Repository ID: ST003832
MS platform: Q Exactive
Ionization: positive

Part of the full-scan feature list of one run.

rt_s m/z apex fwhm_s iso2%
141 440.120 2.3e6 37 -
141 424.125 2.1e6 38 4
141 439.124 6.0e5 38 -
141 423.129 5.6e5 37 -
153 601.237 5.6e5 41 -
155 502.158 2.6e6 50 -
156 501.161 6.1e5 52 -
156 452.120 5.6e5 61 -
159 468.115 5.3e5 52 -
164 429.081 5.8e5 37 -
167 470.131 8.5e6 65 4
167 469.135 2.2e6 65 -
167 438.105 2.0e6 53 -
167 195.123 1.5e6 35 -
167 519.184 1.0e6 42 -
167 151.097 8.8e5 36 -
167 507.113 7.7e5 50 -
167 529.095 5.6e5 58 -
167 171.077 4.8e5 33 -
168 188.055 1.2e6 36 -
173 442.136 2.4e6 41 4
173 134.081 8.8e5 39 -
173 206.102 5.0e5 36 -
173 304.300 4.9e5 50 -
174 170.045 1.8e6 36 -
174 410.109 1.8e6 44 3
174 123.055 9.0e5 36 -
174 90.055 5.8e5 39 -
174 441.139 5.5e5 41 -
179 103.955 5.0e5 8 -
180 192.087 6.5e6 39 1
180 83.060 5.8e5 158 -
182 144.982 1.0e7 38 37
182 233.915 5.4e6 17 94
182 475.086 1.8e6 70 5
182 237.911 1.1e6 15 -
182 324.845 6.0e5 17 -
189 430.099 1.5e6 14 -
189 272.060 1.3e6 41 -
189 331.080 9.5e5 14 -
189 429.102 6.9e5 14 -
191 326.125 2.2e7 14 2
191 325.129 5.7e6 14 -
191 309.098 3.1e6 14 3
191 308.102 7.4e5 14 -
191 484.164 6.0e5 9 -
192 289.091 1.5e6 41 73
192 127.039 8.5e5 41 -
192 367.151 6.3e5 12 -
192 311.073 5.1e5 33 -
197 354.120 5.4e6 23 3
197 185.092 5.2e6 41 -
197 222.097 1.9e6 39 -
197 353.124 1.4e6 23 -
197 359.075 5.6e5 24 -
197 319.083 5.2e5 23 -
200 170.081 2.6e6 36 -
201 113.071 2.1e6 21 -
203 232.154 1.3e6 44 -
203 127.087 8.8e5 21 -
212 150.113 7.3e5 18 -
221 338.125 7.5e5 22 -
226 252.108 7.5e5 33 -
228 162.076 8.8e5 52 -
230 180.087 6.2e7 48 1
231 157.097 5.1e6 21 -
237 136.062 3.2e7 21 -
237 335.106 8.5e5 69 -
237 387.070 6.9e5 46 -
237 137.059 5.4e5 19 -
239 143.082 5.0e6 21 -
239 130.050 5.5e5 31 -
243 488.142 7.7e6 46 5
243 456.115 5.0e6 48 -
243 487.145 1.8e6 45 -
243 455.119 1.2e6 51 -
243 383.118 6.9e5 42 -
243 437.108 5.4e5 55 -
245 493.097 1.3e6 49 -
245 217.082 9.8e5 22 -
245 461.070 5.1e5 57 -
246 257.077 5.1e5 27 -
248 382.114 4.7e6 45 -
248 381.118 1.2e6 42 -
249 398.109 1.9e6 49 4
249 397.113 5.0e5 51 -
252 117.085 4.2e6 22 -
252 240.071 2.2e6 21 -
252 425.108 5.4e5 19 -
254 426.104 2.0e6 21 -
254 129.105 1.9e6 6 -
254 120.081 1.5e6 6 -
255 469.098 1.7e6 31 -
257 289.055 9.3e6 34 2
257 470.095 6.4e6 31 4
257 475.050 7.3e5 37 -
257 205.034 5.2e5 21 -
258 220.118 5.3e6 51 -
258 424.089 6.3e5 48 -
260 166.086 2.1e7 7 -
260 148.061 1.4e6 13 -
260 245.027 7.0e5 24 -
264 454.134 1.1e6 28 -
264 618.146 9.8e5 19 -
264 646.221 5.5e5 18 -
266 166.086 3.0e7 6 -
266 175.110 3.9e6 10 -
266 172.106 1.9e6 25 -
266 464.161 1.6e6 28 -
266 628.174 1.2e6 21 9
266 176.110 8.1e5 13 -
266 511.121 5.5e5 25 -
267 126.101 8.3e5 27 -
267 201.087 7.8e5 42 -
270 129.105 1.9e7 27 -
270 120.081 9.6e6 25 -
270 175.110 3.8e6 16 -
270 410.109 2.5e6 58 -
270 128.101 1.5e6 24 -
272 176.114 4.4e7 27 -
272 166.086 3.0e7 16 -
272 245.095 6.5e5 49 -
272 568.189 5.1e5 30 -
273 586.200 1.3e6 33 -
273 576.173 9.8e5 31 -
275 428.120 8.0e6 52 -
275 427.124 2.1e6 52 -
282 409.113 6.3e5 57 -
285 120.066 1.4e6 24 -
285 429.124 1.1e6 54 -
288 148.061 3.1e6 60 -
289 132.102 1.6e6 4 -
289 206.066 5.0e5 101 -
292 139.119 1.8e6 6 -
295 132.102 1.0e7 6 -
295 433.076 1.9e6 63 -
295 432.079 5.0e5 63 -
300 124.087 7.0e5 190 -
301 132.102 2.1e7 6 -
301 139.119 1.1e7 9 -
301 173.092 5.7e6 24 -
301 247.092 5.9e5 30 -
303 584.199 7.3e5 49 -
303 308.097 7.2e5 37 -
303 420.150 5.7e5 63 -
306 541.193 7.6e5 31 -
307 542.189 3.1e6 33 6
307 524.178 1.3e6 46 -
307 549.206 1.2e6 31 -
309 139.119 1.4e7 9 -
309 86.096 4.9e6 15 -
309 531.195 5.1e5 48 -
313 86.096 4.7e6 13 -
313 133.106 1.5e6 10 -
319 144.982 2.4e6 12 -
322 136.062 3.2e6 22 -
325 204.123 1.9e6 27 -
328 127.062 1.1e7 24 -
328 146.980 9.0e5 79 -
328 112.051 4.9e5 19 -
330 132.102 2.7e7 6 -
330 130.061 6.2e5 42 -
336 173.056 1.0e6 40 -
337 304.150 8.3e5 28 -
337 261.155 7.2e5 42 -
342 144.982 2.5e6 49 -
342 263.076 1.3e6 34 -
345 120.066 3.2e6 6 -
345 150.058 2.0e6 6 -
345 138.049 8.2e5 6 -
345 100.112 7.4e5 87 -
346 132.102 4.3e7 22 -
346 139.119 2.5e7 28 -
346 86.096 1.1e7 33 -
346 92.110 4.6e6 31 -
346 118.086 2.6e6 69 -
346 162.076 2.3e6 40 -
346 138.116 1.2e6 39 -
352 150.058 1.2e7 7 -
352 136.062 2.4e6 15 -
352 130.061 5.1e5 36 -
354 166.086 2.5e6 31 -
354 83.060 6.1e5 163 -
357 192.050 3.4e6 21 -
357 118.086 2.2e6 10 -
357 148.061 1.7e6 16 -
357 104.071 8.0e5 90 -
357 210.061 4.9e5 40 -
358 205.097 7.3e6 21 -
358 188.071 6.9e6 21 -
360 199.108 1.0e6 22 -
360 138.076 5.3e5 36 -
361 156.072 3.2e7 25 -
361 150.058 1.7e7 19 6
361 136.062 2.6e6 9 -
361 155.069 1.5e6 25 -
361 158.068 1.5e6 25 -
361 216.134 1.3e6 21 -
361 109.063 1.3e6 12 -
361 174.040 9.0e5 73 -
